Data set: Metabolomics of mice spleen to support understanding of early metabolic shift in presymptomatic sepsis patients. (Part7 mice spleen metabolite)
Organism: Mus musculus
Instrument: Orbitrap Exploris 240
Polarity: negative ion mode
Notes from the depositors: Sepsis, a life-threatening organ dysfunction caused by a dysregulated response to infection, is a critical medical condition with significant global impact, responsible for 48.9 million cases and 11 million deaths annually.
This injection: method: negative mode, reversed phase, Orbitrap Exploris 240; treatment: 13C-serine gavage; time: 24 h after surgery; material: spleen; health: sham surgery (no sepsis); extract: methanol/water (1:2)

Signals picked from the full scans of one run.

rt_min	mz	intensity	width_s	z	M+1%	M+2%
8.01	195.139	9.3e4	3	-	-	-
8.02	331.249	2.4e5	3	-	-	-
8.02	437.222	5.3e4	5	-	-	-
8.04	194.082	7.9e4	3	-	-	-
8.04	362.941	5.1e4	37	-	-	-
8.05	243.160	1.6e5	3	-	-	-
8.05	622.761	5.3e4	79	-	-	-
8.06	462.889	8.1e4	26	1	32	-
8.06	530.791	6.0e4	7	-	-	-
8.08	223.901	9.6e4	8	-	-	-
8.09	682.150	1.7e5	3	1	35	-
8.09	658.173	1.3e5	3	-	-	-
8.09	236.929	1.2e5	70	-	-	-
8.09	646.189	1.2e5	3	1	49	-
8.09	435.206	1.1e5	5	-	-	-
8.09	73.353	7.9e4	3	-	-	-
8.09	728.156	7.4e4	3	-	-	-
8.09	746.115	6.7e4	3	-	-	-
8.09	750.138	6.4e4	3	-	-	-
8.09	805.090	5.1e4	3	-	-	-
8.10	446.161	6.6e4	22	-	-	-
8.10	436.132	5.0e4	43	-	-	-
8.11	390.044	3.4e5	3	1	19	-
8.11	119.908	2.6e5	54	-	-	-
8.11	380.015	2.4e5	3	-	-	-
8.11	334.010	1.5e5	3	-	-	-
8.11	344.038	1.4e5	3	-	-	-
8.11	186.904	1.3e5	57	-	-	-
8.11	227.165	1.1e5	3	-	-	-
8.11	412.192	1.1e5	5	-	-	-
8.11	219.951	9.1e4	23	-	-	-
8.11	394.085	8.0e4	3	-	-	-
8.11	382.012	8.0e4	3	-	-	-
8.11	362.049	7.7e4	3	-	-	-
8.11	83.931	6.8e4	8	-	-	-
8.11	404.114	5.9e4	4	-	-	-
8.11	136.892	4.9e4	7	-	-	-
8.12	656.715	7.6e4	30	-	-	-
8.12	106.944	4.8e4	44	-	-	-
8.13	253.919	1.8e5	71	-	-	-
8.14	534.781	5.3e4	75	-	-	-
8.14	250.884	4.9e4	19	-	-	-
8.15	443.831	1.3e5	75	-	-	-
8.18	223.901	1.1e5	9	-	-	-
8.20	620.764	9.4e4	81	-	-	-
8.20	295.138	5.3e4	5	-	-	-
8.23	194.082	3.4e5	3	-	-	-
8.23	180.906	8.3e4	39	-	-	-
8.25	198.932	5.2e4	77	-	-	-
8.27	289.934	2.3e5	63	-	-	-
8.27	470.979	1.6e5	3	-	-	-
8.27	228.846	1.5e5	41	-	-	-
8.27	212.911	8.4e4	26	-	-	-
8.27	193.857	7.0e4	14	-	-	-
8.27	191.860	6.9e4	41	-	-	-
8.27	237.873	5.7e4	40	-	-	-
8.27	165.933	5.5e4	36	-	-	-
8.28	792.690	1.1e5	56	1	32	-
8.28	114.918	1.0e5	33	-	-	-
8.30	440.886	7.2e4	57	-	-	-
8.30	478.777	6.2e4	78	-	-	-
8.30	178.911	4.8e4	31	-	-	-
8.31	316.875	8.2e4	90	-	-	-
8.31	219.951	7.8e4	10	-	-	-
8.31	194.924	5.9e4	67	-	-	-
8.31	263.866	5.0e4	18	-	-	-
8.32	247.902	8.6e4	42	-	-	-
8.32	289.895	4.9e4	10	-	-	-
8.33	226.892	1.8e5	42	-	-	-
8.34	125.899	7.4e4	57	-	-	-
8.34	586.818	6.2e4	40	-	-	-
8.35	271.929	7.8e4	69	-	-	-
8.35	210.867	5.0e4	58	-	-	-
8.36	133.907	1.5e5	57	-	-	-
8.36	602.793	1.0e5	40	-	-	-
8.37	213.873	9.3e4	48	-	-	-
8.37	686.752	9.1e4	76	-	-	-
8.37	102.934	7.3e4	11	-	-	-
8.37	204.018	5.7e4	66	-	-	-
8.38	556.764	5.1e4	80	-	-	-
8.38	624.754	5.1e4	55	-	-	-
8.39	223.901	9.0e4	16	-	-	-
8.39	216.883	6.0e4	58	-	-	-
8.39	446.906	5.7e4	52	-	-	-
8.39	339.807	4.9e4	40	-	-	-
8.40	343.260	2.9e5	3	-	-	-
8.40	242.944	1.8e5	69	-	-	-
8.40	536.805	5.9e4	18	-	-	-
8.40	548.798	4.8e4	69	-	-	-
8.43	328.213	1.9e5	3	-	-	-
8.43	226.900	7.8e4	62	-	-	-
8.43	523.774	5.4e4	68	-	-	-
8.44	213.915	4.2e5	67	-	-	-
8.44	169.925	2.5e5	67	-	-	-
8.44	123.902	2.1e5	67	-	-	-
8.44	219.863	1.6e5	61	-	-	-
8.44	293.885	1.1e5	46	-	-	-
8.44	200.859	1.0e5	4	-	-	-
8.44	310.931	9.5e4	74	-	-	-
8.44	286.051	9.0e4	3	-	-	-
8.44	281.903	7.6e4	42	-	-	-
8.45	203.886	2.5e5	64	-	-	-
8.45	303.913	1.3e5	63	-	-	-
8.45	238.937	1.2e5	52	-	-	-
8.45	245.887	7.2e4	68	-	-	-
8.46	248.904	2.9e5	63	-	-	-
8.46	158.908	2.2e5	60	-	-	-
8.46	618.764	1.9e5	75	1	25	-
8.46	209.923	6.8e4	59	-	-	-
8.46	191.932	5.3e4	107	-	-	-
8.47	239.067	3.6e5	3	-	-	-
8.47	299.234	8.6e4	3	-	-	-
8.47	488.090	5.4e4	3	-	-	-
8.48	157.899	2.3e5	60	-	-	-
8.48	223.901	1.1e5	10	-	-	-
8.48	297.827	6.4e4	40	-	-	-
8.48	660.824	5.0e4	69	-	-	-
8.49	387.286	5.2e4	3	-	-	-
8.50	401.123	1.0e5	3	-	-	-
8.50	219.950	9.1e4	20	-	-	-
8.50	207.976	6.5e4	46	-	-	-
8.50	269.877	5.9e4	39	-	-	-
8.52	201.889	4.1e5	63	-	-	-
8.52	333.136	2.2e5	4	-	-	-
8.52	350.125	1.7e5	4	-	-	-
8.52	129.867	1.4e5	61	-	-	-
8.52	131.951	1.0e5	58	-	-	-
8.52	209.834	9.6e4	40	-	-	-
8.52	235.858	6.8e4	42	-	-	-
8.52	479.066	5.5e4	3	-	-	-
8.52	88.933	5.3e4	44	-	-	-
8.52	411.078	5.1e4	3	-	-	-
8.52	358.841	4.8e4	61	-	-	-
8.53	219.845	5.3e4	52	-	-	-
8.53	205.883	5.1e4	51	-	-	-
8.53	199.887	5.1e4	140	-	-	-
8.54	223.901	1.3e5	5	-	-	-
8.54	102.934	8.0e4	10	-	-	-
8.54	316.801	6.3e4	42	-	-	-
8.54	476.831	5.9e4	69	-	-	-
8.54	206.855	5.3e4	41	-	-	-
8.55	233.861	8.5e4	53	-	-	-
8.56	183.848	2.0e5	20	-	-	-
8.56	365.140	1.5e5	7	-	-	-
8.56	91.912	1.4e5	61	-	-	-
8.56	161.850	1.1e5	52	-	-	-
8.56	676.797	8.4e4	80	-	-	-
8.56	589.762	6.3e4	45	-	-	-
8.56	511.071	5.3e4	7	-	-	-
8.57	173.909	6.9e4	57	-	-	-
8.57	382.131	6.5e4	7	-	-	-
8.57	433.128	6.3e4	5	-	-	-
8.58	243.890	1.8e5	65	-	-	-
8.58	443.083	5.6e4	7	-	-	-
8.58	647.046	5.0e4	5	-	-	-
8.59	228.908	6.3e4	56	-	-	-
8.59	308.864	5.5e4	40	-	-	-
8.60	207.837	2.8e5	52	-	-	-
8.60	142.914	2.6e5	61	-	-	-
8.60	214.867	1.3e5	50	-	-	-
8.60	230.843	1.3e5	41	-	-	-
8.60	163.897	8.6e4	19	-	-	-
8.60	183.856	8.0e4	14	-	-	-
8.60	184.856	5.6e4	42	-	-	-
8.61	252.916	1.6e5	60	-	-	-
8.61	724.703	5.6e4	42	-	-	-
8.61	283.856	5.3e4	40	-	-	-
8.63	122.894	9.3e4	53	-	-	-
8.63	242.887	8.6e4	57	-	-	-
8.65	223.901	1.1e5	7	-	-	-
8.65	176.909	8.0e4	53	-	-	-
8.65	174.908	6.7e4	44	-	-	-
8.66	159.897	1.3e5	59	-	-	-
8.67	488.828	7.1e4	16	-	-	-
8.67	136.902	6.0e4	23	-	-	-
8.67	302.912	5.5e4	49	-	-	-
8.67	747.692	5.5e4	69	-	-	-
8.67	526.851	4.9e4	65	-	-	-
8.68	148.879	3.8e5	51	-	-	-
8.68	238.875	3.6e5	53	-	-	-
8.68	205.840	2.8e5	53	-	-	-
8.68	279.905	2.3e5	52	-	-	-
8.68	163.847	1.3e5	48	-	-	-
8.68	240.872	1.3e5	48	-	-	-
8.68	200.859	1.0e5	3	-	-	-
8.68	448.132	9.0e4	3	-	-	-
8.68	241.914	6.2e4	5	-	-	-
8.68	171.879	5.8e4	45	-	-	-
8.69	313.239	2.2e5	3	-	-	-
8.69	216.864	7.8e4	41	-	-	-
8.69	458.161	7.6e4	3	-	-	-
8.69	102.934	6.2e4	5	-	-	-
8.69	754.740	5.9e4	17	-	-	-
8.69	172.894	5.8e4	55	-	-	-
8.69	257.919	5.3e4	7	-	-	-
8.70	378.918	1.2e5	64	-	-	-
8.70	670.780	7.7e4	40	-	-	-
8.70	222.901	5.0e4	50	-	-	-
8.71	150.877	1.4e5	57	-	-	-
8.71	190.934	6.8e4	65	-	-	-
